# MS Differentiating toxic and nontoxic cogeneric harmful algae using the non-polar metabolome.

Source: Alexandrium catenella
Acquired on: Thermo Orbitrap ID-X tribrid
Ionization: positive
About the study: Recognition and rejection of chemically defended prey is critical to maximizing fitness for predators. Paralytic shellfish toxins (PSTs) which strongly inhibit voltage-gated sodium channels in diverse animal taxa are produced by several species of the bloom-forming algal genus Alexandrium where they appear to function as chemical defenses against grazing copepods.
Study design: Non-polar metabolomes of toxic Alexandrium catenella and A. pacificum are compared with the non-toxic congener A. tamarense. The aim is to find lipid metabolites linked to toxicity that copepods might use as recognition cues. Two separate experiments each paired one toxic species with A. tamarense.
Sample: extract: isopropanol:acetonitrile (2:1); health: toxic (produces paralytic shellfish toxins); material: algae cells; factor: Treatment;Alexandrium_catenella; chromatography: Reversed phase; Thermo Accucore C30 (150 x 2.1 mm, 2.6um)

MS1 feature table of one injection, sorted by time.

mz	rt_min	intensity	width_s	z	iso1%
1134.640	4.63	6.4e5	6	1	69
684.556	4.63	5.0e5	5	1	66
756.556	4.64	1.2e6	4	1	61
772.594	4.65	1.3e6	6	1	46
797.589	4.65	1.3e6	5	1	48
437.345	4.65	5.0e5	10	-	-
760.588	4.66	1.1e6	5	1	63
806.614	4.66	7.8e5	4	1	53
732.556	4.67	3.1e6	5	1	49
790.656	4.67	4.7e5	4	1	50
737.512	4.68	1.0e6	4	1	50
450.467	4.69	1.5e6	4	1	34
550.629	4.69	2.2e6	4	1	36
649.588	4.70	2.6e6	4	1	45
691.635	4.70	1.6e6	4	1	52
762.573	4.70	1.2e6	5	1	49
705.651	4.70	8.9e5	4	1	56
1230.035	4.70	7.6e5	4	1	83
694.499	4.70	3.9e5	5	1	39
1138.956	4.71	1.6e6	4	1	80
1208.053	4.71	6.4e5	3	1	92
495.441	4.71	3.8e5	4	1	31
949.605	4.71	3.8e5	4	1	72
1054.653	4.72	3.4e6	6	1	68
535.433	4.72	3.0e6	4	1	39
530.478	4.72	7.7e5	3	1	32
413.266	4.72	6.8e5	12	-	-
705.518	4.72	4.2e5	4	2	127
832.105	4.72	3.8e5	4	-	-
568.509	4.72	3.7e5	3	1	50
1047.877	4.73	2.3e6	4	1	70
1028.755	4.73	5.5e5	7	1	75
986.708	4.73	4.8e5	7	1	73
958.677	4.73	4.6e5	6	1	62
1042.771	4.73	3.7e5	8	1	83
780.576	4.74	4.2e5	6	1	55
987.904	4.75	1.2e6	3	1	66
788.588	4.76	1.2e6	6	1	46
843.755	4.76	1.0e6	6	1	53
511.531	4.76	4.8e5	4	-	-
